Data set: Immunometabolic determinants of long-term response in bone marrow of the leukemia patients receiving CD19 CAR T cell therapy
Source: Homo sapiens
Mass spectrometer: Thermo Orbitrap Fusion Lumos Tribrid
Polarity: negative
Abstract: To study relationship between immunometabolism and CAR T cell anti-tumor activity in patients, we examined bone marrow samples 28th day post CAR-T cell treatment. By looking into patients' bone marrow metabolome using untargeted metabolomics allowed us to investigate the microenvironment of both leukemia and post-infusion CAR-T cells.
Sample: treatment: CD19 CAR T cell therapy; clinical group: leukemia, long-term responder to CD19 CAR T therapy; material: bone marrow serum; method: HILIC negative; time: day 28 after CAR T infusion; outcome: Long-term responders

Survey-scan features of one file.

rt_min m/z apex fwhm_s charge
5.74 511.3030 1.2e5 3 -
5.74 533.2850 9.1e4 2 -
5.74 181.0004 8.9e4 15 -
5.74 506.2658 8.5e4 2 -
5.74 263.9399 6.8e4 19 -
5.74 254.0631 6.6e4 12 -
5.75 147.0663 1.4e5 14 -
5.75 255.9681 8.0e4 8 -
5.76 507.2239 3.4e5 2 1
5.76 269.1507 2.1e5 3 -
5.76 499.2918 1.4e5 2 -
5.77 185.0432 6.8e5 14 1
5.77 217.0030 4.1e5 13 1
5.77 188.0177 2.2e5 13 -
5.77 213.0380 2.0e5 13 -
5.77 261.0292 1.9e5 12 -
5.77 295.1147 1.8e5 3 -
5.77 241.0749 1.7e5 21 -
5.77 196.9943 1.6e5 9 -
5.77 111.0312 9.8e4 12 -
5.77 234.9758 9.3e4 14 -
5.77 576.3034 7.7e4 2 -
5.78 310.1872 1.0e6 3 1
5.78 266.1609 3.0e5 3 1
5.78 583.2571 2.6e5 4 1
5.78 328.1623 2.3e5 3 2
5.78 269.1354 1.8e5 3 -
5.78 294.1558 1.5e5 3 -
5.78 154.0371 9.9e4 9 -
5.78 223.0644 9.0e4 4 -
5.78 134.0472 8.5e4 24 -
5.78 268.1038 7.9e4 3 -
5.79 123.0200 1.8e5 14 -
5.80 190.0543 1.5e5 4 -
5.80 242.1165 1.2e5 3 -
5.80 202.9653 1.0e5 5 -
5.80 114.9363 7.1e4 22 -
5.80 208.9346 3.1e5 2 -
5.80 160.9987 2.3e5 2 -
5.80 465.2497 2.1e5 2 -
5.80 188.0353 1.4e5 5 -
5.80 210.9315 1.1e5 2 -
5.80 125.8999 8.3e4 8 -
5.80 250.9816 7.3e4 2 -
5.81 146.9659 2.0e5 2 -
5.81 115.0764 1.3e5 3 -
5.82 119.9469 1.5e5 3 -
5.82 239.0093 8.4e4 2 -
5.82 444.2759 7.9e4 3 -
5.82 216.8538 6.7e4 2 -
5.83 124.9914 1.0e6 4 -
5.83 263.9498 7.8e5 3 1
5.83 194.9059 4.4e5 5 -
5.83 117.9286 3.5e5 5 1
5.83 213.0171 3.1e5 3 -
5.83 227.0441 2.7e5 3 -
5.83 137.9866 2.1e5 4 -
5.83 170.8333 1.7e5 4 -
5.83 236.9529 1.6e5 3 -
5.83 173.0042 1.5e5 6 -
5.83 166.0180 1.2e5 11 -
5.83 79.9573 1.2e5 4 -
5.83 371.1048 1.2e5 3 -
5.83 174.0458 1.0e5 3 -
5.83 225.0518 1.0e5 3 -
5.83 329.1526 1.0e5 3 -
5.83 172.8305 1.0e5 3 -
5.83 215.0142 1.0e5 3 -
5.83 152.8837 1.0e5 3 -
5.83 168.8362 9.9e4 4 -
5.83 199.0378 9.7e4 3 -
5.83 200.0331 9.4e4 3 -
5.83 229.0411 8.4e4 3 -
5.83 148.0404 8.1e4 11 -
5.83 217.0274 7.4e4 2 -
5.83 385.1508 7.1e4 3 -
5.83 287.1323 7.0e4 2 -
5.84 94.9251 1.0e6 3 -
5.84 132.9002 7.4e5 4 -
5.84 153.8686 6.5e5 4 -
5.84 176.0387 5.3e5 3 -
5.84 155.8657 4.4e5 4 -
5.84 144.8697 4.0e5 3 -
5.84 128.9992 3.8e5 3 -
5.84 146.8667 3.5e5 3 -
5.84 239.9055 3.2e5 3 -
5.84 383.1350 3.1e5 2 -
5.84 160.9356 2.8e5 4 -
5.84 223.0289 2.6e5 3 -
5.84 164.8392 2.6e5 2 -
5.84 162.8426 2.6e5 3 -
5.84 225.0260 2.4e5 3 -
5.84 130.9962 2.4e5 3 -
5.84 191.0198 2.2e5 3 -
5.84 163.0401 2.1e5 3 -
5.84 241.9026 1.9e5 3 -
5.84 96.9221 1.9e5 3 -
5.84 201.8020 1.9e5 3 -
5.84 169.8341 1.5e5 4 -
5.84 166.8355 1.4e5 3 -
5.84 192.0303 1.3e5 6 -
5.84 138.8900 1.3e5 4 -
5.84 195.0449 1.3e5 3 -
5.84 157.0367 1.2e5 3 -
5.84 167.8367 1.1e5 5 -
5.84 108.9019 1.1e5 3 -
5.84 150.8866 9.7e4 3 -
5.84 148.8638 9.4e4 3 -
5.84 156.0666 8.8e4 2 -
5.84 238.9129 8.8e4 3 -
5.84 183.1390 8.2e4 5 -
5.84 154.8688 8.1e4 4 -
5.84 193.8154 8.0e4 3 -
5.84 227.9050 8.0e4 2 -
5.84 227.0231 7.1e4 2 -
5.84 110.8990 7.0e4 3 -
5.84 157.8628 7.0e4 4 -
5.84 220.9710 6.6e4 3 -
5.85 267.0735 2.9e5 4 1
5.85 261.8924 2.4e5 4 -
5.85 263.8894 1.6e5 4 -
5.85 96.9697 8.3e4 4 -
5.85 258.8190 7.0e4 4 -
5.86 257.8192 1.0e6 5 -
5.86 255.8222 1.0e6 5 -
5.86 259.8162 3.2e5 5 -
5.86 465.2499 1.7e5 2 -
5.86 219.8454 1.5e5 5 -
5.86 328.1623 1.0e5 3 -
5.86 221.8424 1.0e5 4 -
5.86 256.8220 7.0e4 5 -
5.87 70.9460 4.2e5 6 -
5.87 116.0099 1.1e5 8 -
5.88 505.2086 1.6e5 2 -
5.88 309.1015 8.9e4 2 -
5.88 208.9346 8.9e4 5 -
5.88 158.0823 1.8e5 3 -
5.89 166.1325 4.1e5 3 1
5.97 70.9462 5.2e5 2 -
5.97 73.0297 4.4e5 2 -
5.98 129.0193 2.4e5 4 1
6.00 70.9460 6.5e5 3 -
6.00 87.9726 3.7e5 3 -
6.01 75.0087 3.8e5 4 -
6.02 142.9729 3.3e5 16 -
6.02 140.9758 3.3e5 16 -
6.02 195.9761 2.2e5 13 -
6.02 125.9463 1.3e5 15 -
6.02 197.9732 1.1e5 15 -
6.02 106.9227 8.7e4 13 -
6.03 70.9460 7.9e5 6 -
6.03 72.9431 6.5e5 9 -
6.03 87.9727 4.1e5 6 -
6.03 89.9696 3.3e5 14 -
6.03 193.9791 1.5e5 13 -
6.03 74.9401 1.4e5 9 -
6.03 123.9493 1.3e5 15 -
6.03 144.9699 1.0e5 15 -
6.03 108.9198 8.1e4 15 -
6.05 121.0777 1.6e5 9 -
6.07 129.0557 8.5e5 18 1
6.07 121.0444 6.3e5 11 1
6.07 151.0708 3.6e5 15 -
6.07 72.9433 3.4e5 2 -
6.07 132.8679 1.7e5 14 -
6.07 134.8655 1.4e5 10 -
6.07 162.9824 1.2e5 17 -
6.07 277.1445 9.8e4 18 -
6.08 156.9123 1.7e5 11 -
6.10 160.8421 4.8e5 10 -
6.10 117.0557 2.6e5 22 -
6.10 164.8361 1.2e5 7 -
6.10 428.0772 9.2e4 4 1
6.10 156.9446 7.9e4 15 -
6.10 88.0040 7.5e4 17 -
6.10 122.0840 6.9e4 14 -
6.11 92.9280 9.2e5 4 -
6.11 145.0618 7.9e5 3 1
6.11 206.0953 5.6e5 3 1
6.11 162.8391 4.9e5 9 -
6.11 222.0772 3.9e5 2 -
6.11 194.9059 3.6e5 3 -
6.11 400.0710 2.5e5 3 -
6.11 159.9392 2.4e5 14 1
6.11 208.9346 2.0e5 3 -
6.11 299.0804 1.8e5 2 1
6.11 363.0292 1.6e5 3 -
6.11 210.9310 1.2e5 3 -
6.11 127.0513 1.1e5 3 -
6.11 462.1775 1.1e5 3 -
6.11 631.2422 9.0e4 3 -
6.11 128.0353 7.7e4 7 -
6.11 212.9108 7.0e4 10 -
6.11 195.9059 6.7e4 3 -
6.12 170.1186 4.4e5 4 1
6.12 385.1506 1.9e5 4 1
6.12 181.0004 1.1e5 13 -
6.12 152.1168 9.6e4 20 -
6.12 270.0439 6.9e4 2 -
6.13 619.2900 3.2e5 3 1
6.13 113.9943 1.1e5 13 -
6.13 129.9945 7.3e4 9 -
6.14 283.0822 1.1e6 2 1
6.14 128.9992 7.4e5 3 -
6.14 223.0289 6.1e5 3 -
6.14 225.0260 5.7e5 3 -
6.14 130.9963 5.1e5 4 -
6.14 227.0231 1.8e5 3 -
6.14 319.0563 1.0e5 2 -
6.14 96.9697 9.4e4 13 -
6.14 132.9933 8.0e4 3 -
6.14 167.0462 7.8e4 3 -
6.14 123.0200 7.6e4 14 -
6.15 467.2290 1.6e5 2 -
6.15 597.3053 1.0e5 3 -
6.15 125.8999 6.8e4 14 -
6.16 219.8455 1.8e5 9 -
6.16 244.1091 1.0e5 3 -
6.16 224.0564 8.6e4 2 -
6.16 256.8220 8.4e4 10 1
6.17 595.2901 2.3e5 3 1
6.17 160.9356 1.7e5 13 -
6.17 481.2448 7.0e4 3 -
6.17 213.8798 6.8e4 9 -
6.18 441.2135 2.0e5 3 -
6.18 171.1139 1.8e5 4 -
6.18 218.0935 8.3e4 13 -
6.19 145.0618 2.8e5 2 -
6.19 123.9020 1.9e5 14 -
6.19 269.0546 1.8e5 5 -
6.19 350.0883 1.4e5 5 1
6.19 363.0292 1.4e5 2 -
6.19 428.0772 9.4e4 2 -
6.19 299.0805 7.6e4 2 -
6.19 300.1817 7.5e4 2 -
6.20 282.9912 7.1e4 3 -
6.20 271.0516 6.9e4 4 -
6.21 543.2980 7.9e4 3 -
6.21 510.1890 7.3e4 2 -
6.21 151.0612 1.6e5 6 -
6.22 187.0379 6.0e5 5 1
6.22 347.1631 1.2e5 5 -
6.22 298.1660 7.5e4 4 -
6.22 569.2742 6.5e4 3 -
6.23 137.8917 1.1e6 14 1
6.23 146.8667 3.9e5 13 -
6.23 157.8628 1.5e5 13 -
6.23 148.8637 1.3e5 12 -
6.23 110.8990 1.3e5 29 -
6.23 223.0976 1.0e5 3 -
6.24 155.8657 8.7e5 12 -
6.24 144.8697 4.0e5 13 -
6.24 302.1147 3.5e5 3 1
6.24 138.8900 2.8e5 14 -
6.24 173.0042 2.6e5 8 -
6.24 96.9221 2.4e5 22 -
6.24 265.1194 1.8e5 3 -
6.24 172.8425 1.1e5 7 -
6.24 156.8658 1.1e5 12 -
6.24 215.8608 7.8e4 9 -
6.24 150.8897 7.6e4 12 -
6.24 179.8408 7.5e4 8 -
6.24 96.9763 7.3e4 13 -
6.24 118.8996 7.2e4 13 -
6.24 151.8741 7.0e4 12 -
6.25 161.9136 1.4e5 10 -
6.25 253.1347 1.0e5 13 -
6.25 219.8553 1.0e5 21 -
6.25 278.0550 7.8e4 2 -
6.25 181.8376 7.4e4 6 -
6.26 327.0988 5.2e5 2 1
6.26 137.9865 1.5e5 5 -
6.26 175.0013 1.1e5 7 -
6.27 141.0169 9.4e5 12 1
6.27 117.9286 6.1e5 27 1
6.27 164.8392 3.7e5 11 -
6.27 239.9055 3.7e5 11 -
6.27 241.9026 2.5e5 7 -
6.27 136.8980 2.5e5 14 -
6.27 170.8332 2.5e5 7 -
6.27 217.0030 2.2e5 13 -
6.27 108.9019 1.9e5 26 -
6.27 170.0823 1.7e5 7 -
6.27 458.1385 1.7e5 5 1
6.27 300.0396 1.6e5 13 -
6.27 118.9268 1.6e5 19 -
6.27 154.8688 1.6e5 12 -
6.27 168.8363 1.6e5 7 -
6.27 220.9710 1.4e5 10 -
6.27 172.8305 1.4e5 7 -
6.27 174.8396 1.3e5 9 -
6.27 443.1565 1.3e5 2 -
6.27 242.1763 1.1e5 11 -
6.27 179.0382 1.1e5 12 -
6.27 371.1048 1.1e5 12 -
6.27 253.0831 1.0e5 4 -
6.27 122.9757 8.9e4 7 -
6.27 157.0367 8.9e4 13 -
6.27 329.1526 8.1e4 7 -
6.27 168.8323 7.5e4 11 -
6.28 194.9059 9.5e5 6 -
6.28 134.8977 7.6e5 14 -
6.28 134.8992 6.6e5 14 -
6.28 293.1759 6.4e5 43 1
6.28 162.8425 3.9e5 10 -
6.28 236.9529 2.8e5 6 -
6.28 119.0169 2.5e5 13 -
6.28 136.8948 2.4e5 14 1
6.28 283.0816 2.1e5 3 1
6.28 136.8963 2.0e5 14 -
6.28 166.8355 1.9e5 10 -
6.28 236.1055 1.8e5 15 -
6.28 216.8538 1.8e5 7 -
6.28 152.8837 1.4e5 18 -
6.28 221.1547 1.4e5 14 -
6.28 195.9059 1.4e5 5 -
6.28 194.0459 1.3e5 20 -
6.28 150.8866 1.3e5 17 -
6.28 169.8340 1.2e5 21 -
6.28 213.0171 1.1e5 8 -
6.28 171.8887 1.0e5 14 -
6.28 167.8366 1.0e5 15 -
6.28 135.8978 9.5e4 14 -
6.28 144.0124 8.9e4 9 -
6.28 204.8253 8.5e4 9 -
6.28 159.0412 8.2e4 7 -
6.28 198.8084 7.9e4 18 -
6.28 210.8423 7.3e4 7 -
6.28 264.9508 7.1e4 11 -
6.28 98.9719 7.1e4 6 -
6.28 276.9780 6.9e4 7 -
6.28 174.8286 6.6e4 9 -
6.29 171.9469 2.0e5 2 -
6.29 464.3022 1.7e5 5 1
6.29 100.0226 1.6e5 11 -
6.29 528.2645 8.9e4 3 -
6.29 137.8736 7.6e4 2 -
6.30 279.0389 8.6e4 3 -
6.30 213.0044 7.5e4 2 -
6.30 110.0247 6.6e4 77 -
6.31 153.0306 6.7e5 3 1
6.31 400.0964 1.7e5 6 1
6.31 306.0581 1.5e5 3 -
6.31 342.9876 1.4e5 4 -
6.31 301.0210 1.0e5 4 -
6.31 173.9626 9.6e4 6 -
6.31 235.0452 8.6e4 6 -
6.31 183.0412 6.6e4 3 -
6.32 99.9258 7.4e5 11 -
6.32 155.9521 4.4e5 5 -
6.32 213.8893 1.3e5 6 -
6.32 225.9575 7.5e4 5 -
6.33 293.0336 3.3e5 3 1
6.33 378.2417 2.6e5 4 1
6.33 241.9737 1.7e5 6 -
6.33 248.9165 1.1e5 5 -
6.33 100.9259 9.3e4 7 -
6.33 215.8862 9.1e4 6 -
6.34 87.0088 1.1e6 33 1
6.34 186.0456 9.6e5 5 1
6.34 216.9813 3.5e5 5 1
6.34 201.8021 3.5e5 20 -
6.34 100.9336 3.1e5 5 -
6.34 71.0138 2.5e5 5 -
6.34 188.9497 1.9e5 5 -
6.34 193.8155 1.8e5 16 -
6.34 88.1289 1.3e5 4 -
6.34 270.9755 1.2e5 5 -
6.34 326.8940 1.1e5 5 1
6.34 226.9685 1.0e5 5 -
6.34 191.0383 9.4e4 4 -
6.34 82.0299 8.1e4 5 -
6.35 221.8524 9.0e4 21 -
6.35 131.9915 6.8e4 8 -
6.35 209.0126 6.8e4 3 -
6.36 201.0381 5.0e5 5 1
6.36 115.0208 1.5e5 6 -
6.36 527.2142 1.1e5 2 -
6.36 129.9945 9.4e4 10 -
6.36 144.0666 7.3e4 7 -
6.36 307.0347 6.6e4 4 -
6.37 194.9939 7.5e4 4 -
6.39 376.2260 1.4e5 4 -
6.39 525.2711 1.0e5 8 -
6.40 173.8857 6.8e4 16 -
6.41 417.2131 7.4e4 2 -
6.42 258.0749 4.6e5 4 1
6.42 259.8162 4.5e5 8 -
6.42 415.1978 3.8e5 3 1
6.42 261.8924 3.2e5 10 1
6.42 221.8425 1.3e5 10 -
6.42 257.0628 1.0e5 7 -
6.42 222.0983 9.4e4 4 -
6.42 87.0201 8.9e4 4 -
6.42 222.9684 6.7e4 23 -
6.43 119.9469 3.4e5 35 -
6.43 236.9529 2.6e5 6 -
6.43 116.0099 1.3e5 5 -
6.43 511.2918 1.1e5 4 1
6.43 121.9440 1.1e5 35 -
